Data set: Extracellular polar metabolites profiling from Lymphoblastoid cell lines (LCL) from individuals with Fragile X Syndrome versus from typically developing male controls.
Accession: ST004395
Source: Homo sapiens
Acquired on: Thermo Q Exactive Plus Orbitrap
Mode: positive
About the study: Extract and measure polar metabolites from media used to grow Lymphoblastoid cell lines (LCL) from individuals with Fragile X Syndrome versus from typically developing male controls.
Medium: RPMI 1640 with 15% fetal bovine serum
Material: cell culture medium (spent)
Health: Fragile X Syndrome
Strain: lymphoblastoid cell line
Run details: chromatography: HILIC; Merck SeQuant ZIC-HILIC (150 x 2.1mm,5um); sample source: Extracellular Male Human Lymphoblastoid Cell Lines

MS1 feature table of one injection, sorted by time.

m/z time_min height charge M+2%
333.015 8.98 4.3e4 - -
137.082 8.98 4.0e4 - -
95.086 8.98 4.0e4 - -
272.017 9.00 1.4e5 - -
241.129 9.00 1.3e5 - -
219.022 9.00 8.7e4 - -
166.064 9.00 8.5e4 - -
106.086 9.00 6.2e4 - -
160.181 9.00 4.9e4 - -
123.092 9.00 3.6e4 - -
142.097 9.03 3.4e4 - -
181.097 9.03 3.0e4 - -
182.085 9.05 5.2e4 - -
122.006 9.07 6.3e4 - -
198.017 9.07 5.1e4 - -
310.113 9.07 3.7e4 - -
74.095 9.10 8.8e4 - -
306.001 9.10 6.0e4 - -
157.170 9.10 3.4e4 - -
284.019 9.10 3.0e4 - -
262.038 9.12 2.0e5 - -
289.976 9.12 1.0e5 - -
192.032 9.12 6.3e4 - -
176.055 9.12 4.1e4 - -
113.103 9.12 4.0e4 - -
86.084 9.12 3.5e4 - -
212.084 9.12 3.0e4 - -
277.028 9.15 1.8e5 - -
134.027 9.15 1.6e5 - -
298.101 9.15 1.4e5 - -
184.980 9.15 1.3e5 - -
223.056 9.15 1.3e5 - -
129.139 9.15 5.3e4 - -
845.499 9.15 5.1e4 - -
200.040 9.15 4.8e4 - -
133.079 9.15 4.8e4 - -
244.004 9.15 4.3e4 - -
288.978 9.15 4.3e4 - -
168.065 9.15 4.2e4 - -
255.046 9.17 3.0e5 - -
162.998 9.17 1.4e5 - -
222.022 9.17 9.5e4 - -
298.052 9.17 8.6e4 - -
299.010 9.17 6.9e4 - -
146.027 9.17 5.0e4 - -
182.029 9.17 4.8e4 - -
205.082 9.17 4.8e4 - -
257.006 9.17 4.6e4 - -
320.992 9.17 4.0e4 - -
132.003 9.17 3.7e4 - -
186.076 9.17 3.1e4 - -
133.086 9.17 2.8e4 - -
156.042 9.20 5.6e4 - -
320.082 9.20 4.0e4 - -
185.184 9.20 3.5e4 - -
257.042 9.20 3.2e4 - -
299.036 9.20 3.1e4 - -
176.066 9.22 9.0e4 - -
112.051 9.22 7.4e4 - -
127.123 9.22 6.2e4 - -
144.927 9.22 6.0e4 - -
320.034 9.22 4.3e4 - -
136.112 9.22 4.3e4 - -
180.102 9.22 4.3e4 - -
140.069 9.22 3.0e4 - -
388.180 9.24 9.0e4 - -
160.983 9.24 5.5e4 - -
211.028 9.24 3.8e4 - -
186.944 9.24 3.4e4 - -
83.050 9.24 2.7e4 - -
128.954 9.27 2.8e5 - -
260.053 9.27 5.4e4 - -
245.074 9.27 5.3e4 - -
165.102 9.27 3.6e4 - -
576.192 9.29 8.8e4 - -
277.150 9.29 7.1e4 - -
212.974 9.29 5.4e4 - -
175.082 9.29 5.2e4 - -
236.073 9.29 3.8e4 - -
181.031 9.29 3.7e4 - -
97.992 9.29 3.5e4 - -
190.992 9.32 1.6e5 - -
74.099 9.32 9.0e4 - -
139.018 9.32 6.7e4 - -
159.157 9.32 5.5e4 - -
431.003 9.32 4.9e4 - -
191.066 9.32 4.1e4 - -
170.081 9.32 3.9e4 - -
194.102 9.32 3.7e4 - -
326.008 9.34 1.1e5 - -
381.079 9.34 9.8e4 - -
146.165 9.34 7.8e4 - -
190.119 9.34 6.0e4 - -
318.932 9.34 3.7e4 - -
154.123 9.34 3.3e4 - -
271.143 9.34 3.2e4 - -
121.040 9.34 2.9e4 - -
169.097 9.34 2.9e4 - -
296.106 9.36 1.9e5 - -
306.976 9.36 1.7e5 - -
252.960 9.36 1.1e5 - -
300.968 9.36 6.1e4 - -
165.067 9.36 5.5e4 - -
324.974 9.36 5.5e4 - -
227.113 9.36 5.1e4 - -
254.956 9.36 5.0e4 - -
220.133 9.36 4.1e4 - -
260.071 9.36 2.8e4 - -
151.983 9.39 3.3e5 - -
304.027 9.39 2.6e5 - -
536.974 9.39 2.1e5 1 50
339.972 9.39 1.7e5 - -
298.946 9.39 1.6e5 - -
558.956 9.39 1.1e5 - -
503.022 9.39 1.1e5 - -
525.019 9.39 1.0e5 - -
120.011 9.39 8.5e4 - -
279.154 9.39 8.5e4 - -
560.952 9.39 8.3e4 - -
280.983 9.39 6.7e4 - -
547.000 9.39 6.4e4 - -
525.004 9.39 5.5e4 - -
174.149 9.39 3.9e4 - -
156.102 9.39 3.6e4 - -
177.999 9.39 3.6e4 - -
183.149 9.39 3.1e4 - -
296.950 9.41 3.5e5 - -
242.029 9.41 1.2e5 - -
122.027 9.41 1.1e5 - -
93.045 9.41 1.0e5 - -
153.999 9.41 8.2e4 - -
250.945 9.41 6.6e4 - -
306.023 9.41 4.8e4 - -
133.133 9.41 4.7e4 - -
231.097 9.41 4.0e4 - -
324.217 9.41 3.3e4 - -
195.025 9.44 1.1e5 - -
156.070 9.44 5.7e4 - -
99.100 9.44 5.2e4 - -
74.024 9.44 4.3e4 - -
89.073 9.44 3.8e4 - -
133.086 9.44 3.4e4 - -
195.113 9.44 2.9e4 - -
382.958 9.46 8.6e4 - -
136.087 9.46 8.3e4 - -
360.977 9.46 7.6e4 - -
294.090 9.46 7.4e4 - -
252.144 9.46 6.0e4 - -
416.909 9.46 6.0e4 - -
186.196 9.46 4.8e4 - -
137.082 9.46 4.4e4 - -
502.315 9.46 4.0e4 - -
213.094 9.46 3.3e4 - -
394.927 9.49 1.1e5 - -
236.149 9.49 3.1e4 - -
309.053 9.51 1.3e5 - -
235.092 9.51 5.7e4 - -
912.597 9.51 4.7e4 - -
202.107 9.51 4.1e4 - -
188.005 9.51 3.1e4 - -
113.060 9.51 2.9e4 - -
259.092 9.53 1.3e5 - -
262.103 9.53 9.1e4 - -
285.200 9.53 4.2e4 - -
234.185 9.53 3.1e4 - -
107.071 9.53 3.1e4 - -
217.082 9.56 4.5e4 - -
359.930 9.56 4.4e4 - -
186.008 9.56 4.3e4 - -
178.035 9.56 4.2e4 - -
155.081 9.56 3.7e4 - -
187.108 9.56 3.3e4 - -
188.110 9.58 3.4e4 - -
107.061 9.58 3.3e4 - -
332.331 9.58 2.8e4 - -
203.006 9.61 3.6e5 1 -
460.823 9.61 2.2e5 - -
236.957 9.61 1.6e5 - -
120.966 9.61 8.5e4 - -
168.065 9.61 4.4e4 - -
521.884 9.61 3.9e4 - -
130.032 9.61 3.1e4 - -
416.860 9.63 3.5e5 - -
414.883 9.63 2.9e5 - -
357.933 9.63 2.5e5 - -
336.894 9.63 1.8e5 - -
136.062 9.63 1.6e5 - -
98.984 9.63 9.1e4 - -
578.774 9.63 6.1e4 - -
211.108 9.63 5.1e4 - -
309.127 9.63 4.8e4 - -
212.084 9.63 4.6e4 - -
94.045 9.63 4.5e4 - -
483.899 9.63 4.5e4 - -
255.097 9.63 4.5e4 - -
180.102 9.63 4.2e4 - -
168.069 9.65 3.6e5 - -
126.055 9.65 2.2e5 - -
134.045 9.65 1.4e5 - -
237.954 9.65 1.1e5 - -
